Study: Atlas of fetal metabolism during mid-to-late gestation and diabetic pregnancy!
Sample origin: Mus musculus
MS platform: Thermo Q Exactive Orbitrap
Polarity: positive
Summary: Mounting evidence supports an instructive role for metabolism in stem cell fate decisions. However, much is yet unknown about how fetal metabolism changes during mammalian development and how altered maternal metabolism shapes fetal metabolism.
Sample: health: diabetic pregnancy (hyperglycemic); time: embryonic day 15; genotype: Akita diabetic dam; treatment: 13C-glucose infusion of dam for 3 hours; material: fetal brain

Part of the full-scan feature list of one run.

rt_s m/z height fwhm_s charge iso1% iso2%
7 212.0584 4.4e4 17 - - -
18 284.2937 4.5e3 48 - - -
21 212.0618 5.7e4 30 - - -
21 171.0549 9.0e3 20 - - -
21 144.0804 4.7e3 51 - - -
21 210.1963 4.7e3 17 - - -
24 306.2989 4.2e3 24 - - -
28 196.0163 8.8e3 54 - - -
28 370.1845 4.8e3 62 - - -
31 227.1631 4.2e3 44 - - -
35 212.0109 6.4e4 17 - - -
35 382.0393 4.5e3 51 - - -
38 236.0807 4.2e3 34 - - -
38 255.0683 3.8e3 34 - - -
38 243.1948 3.5e3 24 - - -
41 89.0713 4.6e3 58 - - -
41 164.1278 4.6e3 61 - - -
41 134.0809 4.3e3 45 - - -
41 225.1953 4.2e3 34 - - -
48 104.0743 4.7e3 27 - - -
48 245.2103 4.2e3 41 - - -
48 241.2157 4.1e3 24 - - -
55 212.1076 3.7e4 48 - - -
55 486.2794 4.1e3 21 - - -
55 645.1238 4.0e3 58 - - -
59 212.0145 7.1e4 37 - - -
59 262.1231 6.2e3 62 - - -
59 478.0268 4.2e3 37 - - -
62 104.0434 6.9e3 41 - - -
62 253.1467 5.8e3 27 - - -
62 194.1537 5.7e3 38 - - -
62 335.1567 5.6e3 51 - - -
62 240.1222 5.3e3 24 - - -
62 241.1440 4.1e3 34 - - -
62 309.1796 4.1e3 31 - - -
62 468.3877 3.9e3 48 - - -
65 213.1844 5.9e3 27 - - -
65 166.0495 4.3e3 41 - - -
69 118.0527 7.4e3 27 - - -
69 212.1199 6.8e3 27 - - -
69 180.1127 4.0e3 27 - - -
72 212.1296 5.9e4 34 - - -
72 104.0823 7.2e3 34 - - -
72 118.1004 5.2e3 17 - - -
72 182.0477 4.6e3 48 - - -
72 166.0641 4.4e3 62 - - -
79 315.1572 1.9e5 51 - - -
79 212.1765 1.0e5 41 - - -
79 212.0605 9.6e4 20 - - -
79 212.0103 6.1e4 23 - - -
79 212.1254 5.6e4 30 - - -
79 423.1815 5.0e4 58 - - -
85 810.5225 1.2e5 12 - - -
88 351.2423 2.3e5 20 - - -
88 90.0658 2.2e5 23 - - -
88 762.5035 2.1e5 20 - - -
88 391.2831 1.9e5 23 - - -
88 86.7273 1.8e5 23 - - -
88 85.3956 1.8e5 23 - - -
88 89.9533 1.3e5 17 - - -
90 81.6169 2.3e5 23 - - -
90 496.4192 2.1e5 17 - - -
90 72.0436 2.0e5 15 - - -
90 299.2575 1.9e5 26 - - -
90 84.7314 1.8e5 23 - - -
90 712.5529 1.7e5 32 - - -
90 87.1750 1.6e5 20 - - -
90 89.7294 1.6e5 23 - - -
90 78.3909 1.4e5 26 - - -
90 81.6179 1.4e5 32 - - -
90 84.0606 1.3e5 20 - - -
93 364.3411 2.4e5 26 - - -
93 576.4094 2.2e5 15 - - -
93 733.0840 2.0e5 26 - - -
93 380.3357 2.0e5 23 - - -
93 744.5524 2.0e5 29 - - -
93 71.0850 1.9e5 15 - - -
93 109.1012 1.7e5 38 - - -
93 78.6148 1.6e5 20 - - -
93 296.2941 1.4e5 38 - - -
93 314.1459 1.3e5 54 - - -
96 350.3255 2.4e5 35 - - -
96 270.2784 2.1e5 24 - - -
96 306.2991 2.0e5 20 - - -
96 741.5842 1.9e5 17 - - -
96 396.3096 1.6e5 32 - - -
96 149.0230 1.6e5 50 - - -
96 280.1997 1.6e5 26 - - -
96 70.8197 1.6e5 29 - - -
96 701.5571 1.5e5 29 - - -
99 70.0651 2.1e5 26 - - -
99 452.3930 2.0e5 23 - - -
99 300.2996 2.0e5 15 - - -
99 551.5498 1.6e5 26 - - -
99 760.8138 1.3e5 32 - - -
99 141.1365 1.2e5 23 - - -
102 158.1535 2.1e5 12 - - -
102 308.2059 1.8e5 18 - - -
102 426.3566 1.7e5 18 - - -
102 385.2724 1.6e5 35 - - -
